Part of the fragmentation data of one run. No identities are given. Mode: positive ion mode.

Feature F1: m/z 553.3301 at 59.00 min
495.4070  11;
496.3789  88;
497.3275  100;
534.5992  2;
535.6334  2

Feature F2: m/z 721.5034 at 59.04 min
183.9877  100;
185.0976  15;
399.3022  5;
479.3478  4;
551.7399  5;
575.6411  13;
580.6231  11;
583.7313  4;
597.7101  11;
606.6279  10;
663.6266  6;
689.8683  5;
703.7797  6;
704.7961  6

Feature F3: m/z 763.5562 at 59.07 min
100.1119  8;
125.0000  5;
167.9801  5;
184.0733  100;
185.0771  18;
185.9901  2;
186.0779  4;
496.2616  2;
651.2078  3;
667.2378  10;
719.4881  3

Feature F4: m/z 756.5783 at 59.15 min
95.0854  3;
146.9819  4;
184.0733  5;
294.3158  3;
295.3192  4;
363.2897  57;
364.2929  100;
365.2955  67;
391.3205  5;
392.2942  11;
393.2959  19;
394.2984  9;
551.5458  3;
697.5162  9

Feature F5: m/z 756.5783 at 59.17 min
295.3401  3;
363.3507  20;
364.3212  40;
365.3279  26;
366.3211  4;
391.4371  4;
392.3714  73;
393.3516  100;
394.3270  51;
615.6565  13;
696.6234  2;
697.5964  16;
737.7696  7;
738.6926  27

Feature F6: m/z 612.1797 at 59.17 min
149.0448  12;
221.0844  27;
222.0846  9;
223.0807  10;
239.0950  6;
281.0512  13;
283.0482  9;
285.0095  8;
299.0614  9;
355.0698  65;
356.0704  48;
357.0676  100;
402.9827  10;
417.0349  14

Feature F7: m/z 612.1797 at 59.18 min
221.0876  4;
281.0589  5;
283.1340  5;
355.1169  55;
356.1158  41;
357.1067  100;
371.2035  3;
373.2016  4;
555.4985  3;
576.6929  3;
579.2560  7;
593.6682  6;
594.6420  7;
595.5255  5

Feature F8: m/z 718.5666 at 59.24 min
183.9844  73;
326.3520  6;
339.2945  8;
340.2708  15;
341.2681  8;
378.2889  34;
379.2834  55;
380.2910  25;
392.2996  15;
393.2944  27;
394.2913  14;
577.6025  100;
699.6526  7;
700.6423  26

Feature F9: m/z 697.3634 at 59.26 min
305.3415  21;
323.3088  100;
340.0350  29;
679.2726  9;
680.3574  46

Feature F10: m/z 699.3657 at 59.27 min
209.2578  3;
223.2751  3;
280.2751  5;
322.0010  3;
323.3567  94;
324.3735  50;
325.3508  81;
340.0557  19;
341.1048  14;
342.0749  36;
680.3748  7;
681.7096  36;
682.4339  100

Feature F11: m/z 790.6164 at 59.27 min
183.9849  100;
184.9987  23;
185.9981  4;
406.3849  3;
605.6179  71;
606.4379  3;
663.5592  3

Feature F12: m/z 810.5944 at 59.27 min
146.9819  100;
184.0734  43;
207.9986  2;
265.2529  3;
467.2538  6;
605.5511  49;
606.5540  7;
627.5323  82;
628.5362  13;
751.5243  25;
752.5293  4;
810.6008  9

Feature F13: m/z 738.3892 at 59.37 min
294.3471  11;
295.3317  11;
378.2935  6;
400.2992  4;
575.6909  3;
597.6451  5;
613.6383  6;
615.7093  4;
679.6337  5;
695.5715  100;
696.2879  3;
719.7391  3;
720.7211  6;
721.6310  5

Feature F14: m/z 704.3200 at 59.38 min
115.1003  7;
129.0341  8;
178.1612  8;
230.0410  9;
341.2734  9;
394.8162  10;
449.7807  8;
482.8738  9;
531.2778  9;
677.9384  11;
704.3228  100

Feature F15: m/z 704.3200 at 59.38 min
184.0203  100;
339.4106  23;
340.4224  28;
364.2892  71;
365.3492  78;
366.3197  32;
378.3668  8;
392.4665  13;
563.7460  41;
643.7369  13;
667.8168  9;
685.6522  41;
686.7194  69;
687.6136  10

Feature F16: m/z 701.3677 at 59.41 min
221.1444  7;
305.1745  12;
326.2688  12;
327.3861  15;
340.1447  14;
342.0025  44;
343.0382  16;
344.1051  21;
364.3800  10;
641.6141  21;
665.5655  8;
682.1461  17;
684.1462  100;
685.0642  33

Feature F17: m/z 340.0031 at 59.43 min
91.0083  4;
104.0162  4;
105.0242  5;
121.0192  5;
124.0227  3;
130.9916  62;
168.9884  2;
196.9834  13;
216.9894  3;
218.9853  6;
230.0213  6;
263.0115  4;
276.0432  56;
340.0049  100

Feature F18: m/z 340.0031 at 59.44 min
104.0384  13;
109.0616  19;
121.0347  12;
135.0804  18;
247.1521  24;
263.0886  16;
265.2906  42;
276.0254  100;
285.3392  21;
304.3800  13;
310.3564  11;
321.3011  33;
322.3189  62;
323.3398  17

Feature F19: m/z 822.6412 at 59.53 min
183.9807  29;
681.6350  100;
762.6326  9;
763.6385  17

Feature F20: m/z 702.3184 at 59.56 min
122.1256  4;
122.9873  5;
152.9729  5;
380.3470  6;
387.9135  5;
422.6623  5;
455.3817  6;
631.9521  5;
642.4349  5;
702.3215  100

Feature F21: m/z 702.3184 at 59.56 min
184.0299  16;
339.2626  28;
340.2749  21;
364.2776  100;
365.2996  59;
390.2849  3;
392.4684  3;
642.8962  7;
644.8043  4;
647.6035  3;
661.5783  3;
684.7134  13;
685.6313  42;
686.5314  7

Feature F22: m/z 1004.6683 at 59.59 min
219.1302  37;
384.2247  29;
494.3391  20;
550.3444  33;
568.3922  17;
674.5513  11;
696.4995  10;
752.5574  11;
786.5799  40;
820.5500  21;
834.7419  21;
892.6213  10;
948.7026  100;
986.8428  20

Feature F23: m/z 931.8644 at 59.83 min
633.6741  28;
768.5359  28;
769.7179  84;
811.6982  54;
831.6833  20;
846.7930  77;
847.8064  34;
868.8281  22;
871.9535  46;
872.7369  44;
873.7894  26;
895.8871  20;
913.7907  100;
914.7377  43

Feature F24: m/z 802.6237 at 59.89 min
184.0265  51;
414.3419  9;
491.3036  3;
509.3488  3;
603.6477  6;
617.6184  2;
639.6929  3;
640.7417  10;
661.6801  15;
679.6954  8;
758.7064  7;
759.6366  100;
760.2972  2;
784.7726  3

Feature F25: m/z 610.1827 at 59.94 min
147.0658  13;
149.0449  52;
221.0845  75;
239.0951  24;
266.9991  45;
281.0513  52;
285.0098  100;
299.0617  39;
326.9657  9;
344.9765  14;
355.0699  97;
400.9843  42;
418.9952  14;
591.6260  24

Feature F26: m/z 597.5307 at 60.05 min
579.6273  2;
597.5333  100

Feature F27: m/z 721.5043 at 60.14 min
157.1332  4;
184.0732  100;
185.0770  11;
371.0459  3

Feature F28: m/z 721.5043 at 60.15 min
184.0338  100;
185.0504  14;
371.0969  8;
565.6829  18;
566.5881  9;
580.7736  4;
606.6727  9;
623.6658  8;
661.6495  4;
663.6628  10;
685.8518  5;
703.0828  6;
703.7562  28;
704.8147  6

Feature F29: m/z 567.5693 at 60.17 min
267.2231  3;
268.1036  24;
311.2618  90;
312.3062  8;
328.3630  100;
329.3239  13;
548.6406  81;
549.5878  19

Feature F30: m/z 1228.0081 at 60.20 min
413.0020  25;
523.4379  20;
565.5270  66;
663.4114  29;
727.5425  50;
760.8736  66;
794.6714  20;
795.7576  46;
817.5104  100;
841.7713  28;
937.6757  19;
1140.1997  24;
1168.3280  45;
1174.7229  22

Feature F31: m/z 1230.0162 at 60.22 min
527.5945  47;
528.4673  45;
573.4442  56;
624.5657  43;
760.8969  42;
761.7661  55;
762.8096  78;
796.7601  74;
797.7295  48;
819.5065  100;
822.0770  56;
1170.2623  63;
1186.8900  74;
1199.3506  47

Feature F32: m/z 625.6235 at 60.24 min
269.2090  4;
339.2694  4;
341.3380  7;
356.2393  4;
565.5377  5;
566.6409  24;
567.6247  83;
568.5781  5;
569.4562  100;
588.6284  3;
589.6052  6;
606.6833  25;
607.6110  32;
608.5120  7

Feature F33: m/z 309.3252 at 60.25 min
309.2223  1;
309.2377  1;
309.2549  1;
309.3266  100;
309.3863  1

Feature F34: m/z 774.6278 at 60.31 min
184.0289  100;
185.0034  15;
185.9879  2;
504.4344  3;
505.4271  5;
731.5924  5

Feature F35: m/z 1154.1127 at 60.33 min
491.5878  4;
587.6619  56;
588.7382  100;
589.6563  40;
590.2673  4;
1110.3977  4;
1136.0886  5

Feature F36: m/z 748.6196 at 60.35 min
184.0014  100;
184.9731  3

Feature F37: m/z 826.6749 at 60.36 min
120.9661  14;
124.9999  3;
145.9981  3;
164.0084  16;
184.0734  100;
185.0771  19;
186.0779  8;
222.0142  5;
335.3312  8;
487.2219  11;
605.5508  3;
685.5535  25;
703.5667  4;
783.5299  22

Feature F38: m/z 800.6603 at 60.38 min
183.9941  100;
185.0741  18;
186.0237  4;
615.6578  3;
620.7291  7;
631.7114  3;
657.8690  6;
658.7439  7;
659.6826  61;
740.6464  8;
741.6382  4;
757.6214  22;
781.7674  5;
782.7626  30

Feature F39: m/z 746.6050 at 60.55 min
183.9671  100;
184.8222  2;
478.3653  2;
605.6241  49;
728.6995  2

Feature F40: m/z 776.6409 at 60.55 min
124.9999  3;
167.9799  2;
184.0734  100;
185.0770  22;
186.0778  8;
652.6010  6

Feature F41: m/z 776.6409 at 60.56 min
183.9866  100;
184.9768  20;
185.9771  4;
652.6679  50;
732.5849  3;
733.5889  6

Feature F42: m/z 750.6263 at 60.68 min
125.0000  3;
146.9819  7;
184.0733  100;
185.0770  24;
186.0776  11;
294.3159  3;
586.5964  2;
626.5842  27;
668.2388  3;
750.6271  4

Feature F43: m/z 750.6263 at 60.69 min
184.0093  100;
184.9982  25;
186.0076  7;
364.3021  3;
626.6845  45;
707.5832  4;
732.7510  3

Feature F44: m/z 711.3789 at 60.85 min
319.3171  29;
337.3169  100;
339.9713  31;
442.2859  3;
564.6426  4;
565.6057  49;
586.5796  3;
587.5974  22;
590.5531  6;
591.6368  21;
612.6353  7;
613.6208  11;
692.9780  6;
694.1668  57

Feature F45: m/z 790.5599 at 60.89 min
184.0023  85;
184.9974  19;
186.0186  5;
591.5754  2;
605.6360  100;
649.6403  3;
692.6750  2;
731.6630  4;
747.6568  17;
771.8400  6;
772.7949  5

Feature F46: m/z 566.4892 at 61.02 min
267.2684  24;
281.2952  5;
282.2791  17;
283.2825  6;
299.3058  8;
300.3051  2;
300.3302  2;
309.3266  4;
310.3100  18;
311.3137  7;
327.3372  7;
328.3407  3;
548.5757  5;
566.4910  100

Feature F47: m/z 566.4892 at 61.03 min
267.2513  75;
281.2961  92;
282.2766  42;
299.3195  31;
300.3255  23;
309.3448  100;
310.3311  47;
327.3539  35;
328.3507  9;
493.5320  7;
536.5848  7;
547.6176  20;
548.6501  72;
549.5457  11

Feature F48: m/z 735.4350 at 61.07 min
184.0107  9;
322.0017  29;
361.3701  37;
371.0463  2;
379.3796  100;
589.5759  4;
593.6428  7;
594.6080  5;
611.6342  6;
637.7028  4;
716.8148  3;
717.8747  11;
718.4953  20

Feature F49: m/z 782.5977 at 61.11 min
361.3427  15;
362.3237  23;
363.3151  10;
390.3087  79;
393.3779  30;
420.3954  73;
421.3810  100;
422.3682  48;
446.4655  9;
599.5837  9;
641.6719  30;
723.5999  48;
763.6857  13;
764.7190  33

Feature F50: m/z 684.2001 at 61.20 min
149.0450  28;
207.0325  8;
221.0846  45;
225.0430  27;
239.0952  14;
266.9992  8;
281.0514  17;
285.0100  18;
299.0619  13;
341.0180  100;
355.0702  69;
359.0289  78;
400.9847  15;
429.0889  42

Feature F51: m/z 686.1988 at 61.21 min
149.0450  55;
221.0846  72;
225.0433  41;
341.0178  96;
342.0186  57;
343.0159  100;
355.0703  69;
356.0706  40;
357.0681  74;
359.0290  80;
360.0294  45;
361.0264  89;
429.0889  27;
431.0869  56

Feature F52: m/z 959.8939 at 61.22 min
490.8431  3;
491.5180  100;
659.6356  2;
660.6884  2;
797.8611  2;
874.8431  2;
902.0414  3;
942.1120  3

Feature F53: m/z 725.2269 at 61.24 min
351.4016  14;
361.2904  25;
362.4123  23;
364.2680  100;
365.2305  45;
578.7935  14;
600.6766  20;
627.6293  49;
666.6806  44;
669.6166  24;
681.5744  71;
682.5854  41;
706.6846  24;
707.6840  85

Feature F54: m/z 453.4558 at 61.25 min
378.4515  15;
379.4593  2;
380.4474  3;
397.6938  21;
398.4630  100;
399.3617  15

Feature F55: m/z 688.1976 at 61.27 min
149.0449  44;
221.0843  41;
223.0806  35;
341.0178  38;
342.0179  37;
343.0156  100;
344.0157  41;
345.0134  40;
357.0679  66;
359.0606  31;
360.0292  31;
361.0262  79;
362.0267  37;
431.0875  35

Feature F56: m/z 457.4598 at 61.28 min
187.1106  48;
247.1044  35;
253.1420  79;
300.0590  46;
325.1639  100;
383.2013  93;
439.3928  75;
455.2859  57

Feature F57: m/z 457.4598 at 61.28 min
175.0911  11;
203.1493  9;
205.2526  10;
233.2301  17;
251.1060  10;
289.3107  19;
325.2555  18;
345.3936  11;
383.3695  32;
397.2870  46;
398.2272  13;
401.3899  15;
439.4598  100;
440.4488  26

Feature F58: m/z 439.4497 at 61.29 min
187.1493  4;
201.1634  5;
215.1795  4;
327.0782  57;
383.1410  100

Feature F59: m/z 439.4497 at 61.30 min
187.1676  3;
201.1362  4;
327.1191  5;
367.3605  2;
379.4036  6;
383.1731  100;
384.1674  12;
397.4304  5;
421.4633  14

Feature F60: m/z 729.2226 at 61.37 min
120.0657  57;
129.8752  48;
227.7733  59;
270.1571  47;
318.2727  51;
340.2944  62;
369.1357  47;
466.2564  52;
540.3474  64;
542.5294  46;
670.6602  100;
693.6308  48;
709.1006  46

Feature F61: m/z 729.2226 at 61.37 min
339.2932  12;
340.2240  10;
390.2813  87;
391.2937  32;
392.3564  30;
393.3735  13;
669.6681  54;
670.7335  33;
671.7036  20;
685.7155  12;
686.6354  12;
710.7055  43;
711.6921  100;
712.5714  20

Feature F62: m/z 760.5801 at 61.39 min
184.0083  100;
618.7056  2;
619.6867  9;
661.6804  2;
741.7958  3;
742.8273  3

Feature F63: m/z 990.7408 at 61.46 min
549.5680  12;
603.5490  11;
606.5634  15;
648.6699  36;
810.6154  29;
836.7074  10;
850.8694  18;
902.9589  10;
918.9662  17;
930.9988  30;
933.0044  12;
934.9185  10;
972.7715  100;
973.6705  13

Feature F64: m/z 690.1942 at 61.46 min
149.0448  79;
151.0415  54;
163.1113  31;
184.0726  49;
221.0845  35;
223.0808  45;
227.0394  49;
287.0067  42;
343.0158  84;
344.0148  45;
345.0136  100;
361.0269  62;
362.0262  49;
363.0244  93

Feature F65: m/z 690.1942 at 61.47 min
343.1195  8;
344.0472  9;
345.1442  16;
357.0453  14;
358.0473  12;
359.0812  18;
430.1358  7;
431.1108  30;
432.1002  42;
433.1398  100;
434.1226  52;
435.1940  45;
671.7175  14;
672.7402  25

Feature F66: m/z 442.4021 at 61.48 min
283.2989  22;
310.3251  9;
338.3825  100;
424.4038  13;
425.3858  8

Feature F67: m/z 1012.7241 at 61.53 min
850.8248  100;
851.7854  28

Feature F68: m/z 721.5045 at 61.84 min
184.0128  100;
227.2435  11;
241.1603  39;
367.3840  25;
381.4500  42;
535.5638  15;
580.7078  39;
660.8143  13;
661.6213  17;
663.7857  27;
665.5682  16;
702.7240  16;
703.7686  57;
704.7656  12

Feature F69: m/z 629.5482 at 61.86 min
145.1013  7;
159.1170  7;
161.1326  6;
173.1326  8;
187.1483  8;
201.1638  19;
203.1794  7;
215.1795  19;
295.2421  21;
313.2528  100;
331.2635  10;
387.2895  30;
389.3051  7;
629.5464  76

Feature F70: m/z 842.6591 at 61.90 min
183.9869  100;
657.6573  8;
782.7006  9;
783.7098  12;
799.7457  3;
823.8507  2;
824.8948  6

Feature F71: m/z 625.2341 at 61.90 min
221.0351  10;
222.0297  7;
295.0767  12;
296.1713  17;
297.3207  2;
369.2940  11;
370.1219  11;
443.1445  2;
444.1325  3;
588.7045  6;
589.7163  5;
606.7191  100;
607.8062  67

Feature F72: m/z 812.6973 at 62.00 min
120.9662  6;
146.9819  33;
184.0734  100;
207.9983  73;
605.5507  22;
607.5669  3;
607.6279  3;
627.5319  12;
628.6004  71;
629.6046  66;
632.6326  4;
725.5068  3;
752.5932  95;
753.5987  96

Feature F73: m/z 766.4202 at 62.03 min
120.9660  13;
146.9818  17;
164.0084  21;
184.0733  100;
279.2679  5;
294.3155  6;
295.3190  5;
322.3472  5;
323.3503  4;
603.5753  7;
625.5583  6;
668.4744  7;
707.4980  14;
723.5297  21

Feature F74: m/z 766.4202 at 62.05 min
183.9964  18;
479.4915  4;
493.6016  5;
521.6074  6;
625.6296  18;
641.7700  10;
643.7217  5;
668.5663  19;
707.6127  77;
708.8689  5;
723.6326  100;
747.7743  5;
748.8289  12;
749.6882  10

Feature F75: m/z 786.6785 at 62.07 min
183.9679  56;
606.6651  2;
624.6545  100;
625.2791  3;
645.6852  4;
726.6108  5;
727.6176  3;
767.7862  2;
768.7591  5

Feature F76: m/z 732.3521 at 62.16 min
143.8448  1;
153.0999  1;
184.0733  34;
192.0569  1;
234.0365  1;
302.9512  1;
316.6938  1;
381.0190  1;
431.4639  1;
538.2733  1;
546.3058  1;
696.5038  1;
717.6505  1;
732.3537  100

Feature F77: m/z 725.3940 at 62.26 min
333.3766  29;
340.0078  29;
351.3802  100;
707.0609  3;
708.2841  32

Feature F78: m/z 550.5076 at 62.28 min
270.3025  8;
420.4055  6;
421.3834  11;
475.6722  7;
476.5649  40;
477.4745  100;
519.6549  19;
520.6321  9;
531.7329  4;
532.6483  25;
533.5781  21

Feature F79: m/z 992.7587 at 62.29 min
650.7939  10;
667.6125  4;
668.7187  100;
731.6000  20;
774.7245  12;
810.6524  10;
830.6396  35;
838.8492  5;
852.7708  4;
907.5706  7;
932.7650  11;
956.9004  11;
974.8542  15;
975.7985  14

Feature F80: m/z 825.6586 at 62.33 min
183.9910  45;
221.9379  3;
627.6400  26;
683.6918  3;
684.8692  6;
685.7204  100;
725.5552  6;
766.6906  3;
767.7059  12;
768.7795  2;
808.8059  3

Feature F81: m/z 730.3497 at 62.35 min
339.3194  27;
364.2610  14;
367.3650  4;
390.3880  3;
391.3185  3;
392.3387  100;
670.6792  3;
711.6945  8;
712.6361  20;
713.6193  3

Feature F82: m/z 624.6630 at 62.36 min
588.8148  10;
605.7600  10;
606.8207  100;
607.7925  22

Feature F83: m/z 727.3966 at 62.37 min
333.3855  34;
335.3575  26;
341.1476  31;
342.0941  32;
351.4177  100;
352.3960  51;
353.3841  62;
454.4324  23;
667.5264  20;
668.6433  32;
669.5276  25;
708.5528  16;
709.7161  56;
710.4734  58

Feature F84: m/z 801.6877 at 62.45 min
183.9609  100;
184.8561  4;
659.7022  3;
660.6512  26;
783.7511  14

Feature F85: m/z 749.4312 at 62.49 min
184.0037  46;
184.9635  4;
371.0339  100;
667.3461  2;
731.7132  3

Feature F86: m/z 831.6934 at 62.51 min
183.9966  100;
443.3848  3;
646.7410  2;
669.8190  6;
690.7029  10;
708.7969  4;
771.8114  2;
772.8062  3;
773.7911  2;
787.7691  4;
788.6868  54;
813.7637  45

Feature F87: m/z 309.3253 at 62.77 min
97.1273  11;
123.0352  12;
139.1465  18;
153.1241  9;
193.1514  22;
235.1480  14;
237.1470  26;
249.2601  23;
255.3076  9;
263.2112  13;
273.2510  24;
281.0383  16;
291.2698  100;
292.3663  19

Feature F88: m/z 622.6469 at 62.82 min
266.3325  4;
296.3679  9;
603.7446  6;
604.7859  100;
605.7815  16

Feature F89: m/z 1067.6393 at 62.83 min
787.3320  18;
843.3942  86;
844.3972  9;
899.4568  100;
900.4603  10;
955.5194  98;
956.5207  11;
1011.5818  17

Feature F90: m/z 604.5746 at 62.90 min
264.2991  7;
265.2811  14;
266.2250  14;
282.2364  22;
296.3575  12;
321.3018  9;
340.3634  9;
356.4151  11;
366.3832  12;
545.5327  16;
546.5837  20;
585.5741  20;
586.6440  100;
587.5424  37

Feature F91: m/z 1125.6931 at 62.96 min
627.7989  6;
764.7249  8;
937.4502  7;
955.0806  7;
1040.4205  17;
1065.1141  8;
1065.9033  17;
1067.6304  100;
1081.4382  8;
1090.0386  7;
1091.0708  11;
1107.1194  13;
1107.9452  29;
1108.9451  9

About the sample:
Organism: Homo sapiens
Mass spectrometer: LTQ Orbitrap Velos
Study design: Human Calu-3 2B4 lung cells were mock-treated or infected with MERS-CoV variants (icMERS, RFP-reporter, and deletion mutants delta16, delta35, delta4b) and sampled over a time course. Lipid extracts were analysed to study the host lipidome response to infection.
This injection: material: Calu-3 2B4 cells; method: lipidomics, positive mode; treatment: MERS-CoV expressing RFP infection; time: 18 hours
Title: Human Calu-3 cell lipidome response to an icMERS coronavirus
